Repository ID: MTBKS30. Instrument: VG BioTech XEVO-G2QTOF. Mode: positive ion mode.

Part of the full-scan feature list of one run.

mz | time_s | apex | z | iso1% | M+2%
279.230 | 527 | 2.2e2 | - | - | -
112.521 | 527 | 2.0e2 | - | - | -
130.964 | 527 | 1.2e2 | - | - | -
225.195 | 528 | 1.5e2 | - | - | -
131.534 | 528 | 2.2e2 | - | - | -
94.043 | 528 | 1.8e2 | - | - | -
224.170 | 528 | 1.5e2 | - | - | -
163.038 | 529 | 3.0e2 | - | - | -
295.226 | 529 | 1.1e2 | - | - | -
171.149 | 529 | 1.7e2 | - | - | -
188.953 | 529 | 1.1e2 | - | - | -
99.512 | 529 | 1.2e2 | - | - | -
142.125 | 529 | 3.2e2 | - | - | -
223.984 | 529 | 1.3e2 | - | - | -
110.022 | 530 | 1.3e2 | - | - | -
169.979 | 530 | 1.2e2 | - | - | -
148.062 | 530 | 1.2e2 | - | - | -
153.128 | 530 | 1.2e2 | - | - | -
149.930 | 530 | 1.3e2 | - | - | -
223.987 | 530 | 2.0e2 | - | - | -
224.159 | 530 | 1.1e2 | - | - | -
449.112 | 531 | 1.5e2 | - | - | -
112.517 | 531 | 2.4e2 | - | - | -
163.043 | 531 | 1.5e2 | - | - | -
190.960 | 531 | 1.2e2 | - | - | -
128.108 | 531 | 2.5e2 | - | - | -
94.045 | 531 | 1.9e2 | - | - | -
297.239 | 531 | 1.9e2 | - | - | -
139.989 | 531 | 2.8e2 | - | - | -
224.170 | 531 | 2.0e2 | - | - | -
188.958 | 531 | 1.8e2 | - | - | -
140.995 | 531 | 1.7e2 | - | - | -
449.101 | 532 | 1.1e2 | - | - | -
176.090 | 532 | 1.7e2 | - | - | -
355.101 | 532 | 1.5e2 | - | - | -
227.205 | 533 | 1.5e2 | - | - | -
281.243 | 533 | 1.7e2 | - | - | -
116.069 | 533 | 1.2e2 | - | - | -
279.234 | 533 | 2.4e2 | - | - | -
147.931 | 533 | 2.0e2 | - | - | -
141.982 | 533 | 1.8e2 | - | - | -
111.521 | 535 | 4.7e2 | - | - | -
113.018 | 535 | 3.9e2 | - | - | -
110.018 | 535 | 3.7e2 | - | - | -
131.533 | 535 | 1.9e2 | - | - | -
186.978 | 535 | 2.5e2 | - | - | -
297.239 | 536 | 2.1e2 | - | - | -
148.060 | 536 | 1.5e2 | - | - | -
648.212 | 536 | 1.2e2 | - | - | -
128.107 | 536 | 1.6e2 | - | - | -
109.521 | 536 | 1.4e2 | - | - | -
142.991 | 536 | 1.3e2 | - | - | -
160.981 | 536 | 1.2e2 | - | - | -
224.162 | 536 | 2.5e2 | - | - | -
182.962 | 536 | 1.4e2 | - | - | -
94.047 | 536 | 1.2e2 | - | - | -
91.503 | 537 | 2.5e2 | - | - | -
251.138 | 537 | 1.9e2 | - | - | -
169.977 | 537 | 1.4e2 | - | - | -
102.033 | 537 | 1.3e2 | - | - | -
99.513 | 538 | 1.3e2 | - | - | -
141.960 | 538 | 1.2e2 | - | - | -
186.981 | 538 | 3.1e2 | - | - | -
130.050 | 538 | 2.6e2 | - | - | -
91.506 | 538 | 1.9e2 | - | - | -
151.036 | 538 | 1.8e2 | - | - | -
188.959 | 538 | 1.3e2 | - | - | -
142.123 | 538 | 4.2e2 | - | - | -
223.987 | 538 | 2.2e2 | - | - | -
111.523 | 539 | 3.9e2 | - | - | -
281.246 | 539 | 1.8e2 | - | - | -
90.507 | 539 | 4.0e2 | - | - | -
163.038 | 539 | 3.1e2 | - | - | -
139.989 | 539 | 3.6e2 | - | - | -
95.084 | 539 | 1.1e2 | - | - | -
91.501 | 540 | 1.5e2 | - | - | -
90.505 | 540 | 4.7e2 | - | - | -
158.963 | 540 | 2.6e2 | - | - | -
94.044 | 540 | 1.6e2 | - | - | -
381.076 | 540 | 1.4e2 | - | - | -
648.221 | 540 | 1.4e2 | - | - | -
182.960 | 540 | 1.5e2 | - | - | -
101.068 | 540 | 1.1e2 | - | - | -
130.049 | 541 | 3.0e2 | - | - | -
148.061 | 541 | 1.6e2 | - | - | -
153.130 | 541 | 1.1e2 | - | - | -
297.244 | 541 | 2.4e2 | - | - | -
151.033 | 542 | 1.2e2 | - | - | -
381.082 | 542 | 1.1e2 | - | - | -
186.981 | 542 | 3.0e2 | - | - | -
224.160 | 542 | 1.4e2 | - | - | -
353.206 | 542 | 1.1e2 | - | - | -
110.020 | 542 | 2.2e2 | - | - | -
141.982 | 542 | 1.4e2 | - | - | -
648.200 | 542 | 1.3e2 | - | - | -
85.076 | 542 | 1.1e2 | - | - | -
142.123 | 543 | 3.6e2 | - | - | -
335.199 | 543 | 1.9e2 | - | - | -
224.165 | 543 | 1.6e2 | - | - | -
281.244 | 544 | 2.5e2 | - | - | -
456.687 | 544 | 1.4e2 | - | - | -
114.014 | 544 | 1.2e2 | - | - | -
279.235 | 544 | 2.0e2 | - | - | -
148.057 | 544 | 1.4e2 | - | - | -
297.239 | 544 | 1.9e2 | - | - | -
128.103 | 544 | 1.5e2 | - | - | -
255.233 | 544 | 1.3e2 | - | - | -
251.133 | 544 | 1.2e2 | - | - | -
139.987 | 545 | 4.0e2 | - | - | -
186.961 | 545 | 1.8e2 | - | - | -
182.985 | 545 | 1.3e2 | - | - | -
91.506 | 545 | 1.1e2 | - | - | -
355.095 | 546 | 1.4e2 | - | - | -
94.045 | 546 | 1.3e2 | - | - | -
128.108 | 546 | 2.4e2 | - | - | -
140.996 | 546 | 2.0e2 | - | - | -
147.930 | 546 | 1.3e2 | - | - | -
149.930 | 546 | 1.2e2 | - | - | -
284.334 | 546 | 2.3e2 | - | - | -
153.124 | 546 | 1.4e2 | - | - | -
110.020 | 547 | 3.1e2 | - | - | -
176.094 | 547 | 2.0e2 | - | - | -
130.049 | 547 | 2.2e2 | - | - | -
639.244 | 548 | 1.6e2 | - | - | -
182.963 | 548 | 1.3e2 | - | - | -
156.995 | 549 | 1.6e2 | - | - | -
190.958 | 549 | 1.5e2 | - | - | -
200.125 | 549 | 1.5e2 | - | - | -
227.201 | 549 | 1.3e2 | - | - | -
142.122 | 549 | 3.6e2 | 1 | 16 | -
131.532 | 549 | 1.8e2 | - | - | -
94.046 | 549 | 1.2e2 | - | - | -
251.139 | 549 | 1.7e2 | - | - | -
140.993 | 549 | 1.5e2 | - | - | -
148.061 | 550 | 1.8e2 | - | - | -
141.983 | 550 | 1.6e2 | - | - | -
156.987 | 550 | 2.0e2 | - | - | -
497.315 | 550 | 1.9e2 | - | - | -
449.106 | 550 | 1.1e2 | - | - | -
553.266 | 551 | 2.4e2 | - | - | -
532.348 | 551 | 2.0e2 | - | - | -
281.246 | 551 | 1.9e2 | - | - | -
184.994 | 551 | 1.5e2 | - | - | -
223.984 | 551 | 2.5e2 | - | - | -
648.214 | 551 | 1.3e2 | - | - | -
113.016 | 551 | 2.7e2 | - | - | -
648.202 | 551 | 1.2e2 | - | - | -
287.121 | 551 | 1.2e2 | - | - | -
335.194 | 551 | 1.1e2 | - | - | -
335.255 | 552 | 2.4e2 | - | - | -
163.042 | 552 | 2.4e2 | - | - | -
354.277 | 552 | 2.2e2 | - | - | -
309.206 | 552 | 1.2e2 | - | - | -
91.507 | 552 | 1.3e2 | - | - | -
141.987 | 552 | 1.3e2 | - | - | -
297.242 | 553 | 1.9e2 | - | - | -
553.289 | 553 | 1.5e2 | - | - | -
143.955 | 553 | 1.2e2 | - | - | -
243.208 | 553 | 1.4e2 | - | - | -
279.230 | 553 | 1.9e2 | - | - | -
176.090 | 553 | 1.8e2 | - | - | -
102.034 | 553 | 1.1e2 | - | - | -
110.020 | 554 | 2.0e2 | - | - | -
213.182 | 554 | 1.4e2 | - | - | -
190.958 | 554 | 1.3e2 | - | - | -
94.045 | 554 | 2.0e2 | - | - | -
160.097 | 554 | 1.8e2 | - | - | -
224.169 | 554 | 1.7e2 | - | - | -
449.110 | 554 | 1.4e2 | - | - | -
163.039 | 555 | 2.9e2 | - | - | -
112.518 | 555 | 2.5e2 | - | - | -
91.503 | 556 | 2.8e2 | - | - | -
251.138 | 556 | 2.0e2 | - | - | -
171.150 | 556 | 1.5e2 | - | - | -
281.247 | 556 | 2.3e2 | - | - | -
297.246 | 556 | 1.8e2 | - | - | -
188.959 | 556 | 1.7e2 | - | - | -
156.991 | 557 | 2.4e2 | - | - | -
130.049 | 557 | 2.1e2 | - | - | -
195.993 | 557 | 1.3e2 | - | - | -
355.106 | 557 | 1.1e2 | - | - | -
251.143 | 557 | 1.3e2 | - | - | -
147.080 | 557 | 1.1e2 | - | - | -
149.930 | 558 | 2.0e2 | - | - | -
648.213 | 558 | 2.1e2 | - | - | -
281.246 | 558 | 2.3e2 | - | - | -
153.127 | 558 | 1.3e2 | - | - | -
151.038 | 559 | 1.6e2 | - | - | -
251.136 | 559 | 1.5e2 | - | - | -
148.063 | 559 | 2.6e2 | - | - | -
279.229 | 559 | 2.3e2 | - | - | -
297.246 | 559 | 2.1e2 | - | - | -
163.037 | 559 | 2.3e2 | - | - | -
520.349 | 559 | 2.3e2 | - | - | -
335.203 | 559 | 1.4e2 | - | - | -
213.186 | 559 | 1.2e2 | - | - | -
110.021 | 560 | 2.6e2 | - | - | -
110.018 | 560 | 1.9e2 | - | - | -
223.992 | 560 | 1.6e2 | - | - | -
326.387 | 560 | 1.7e2 | - | - | -
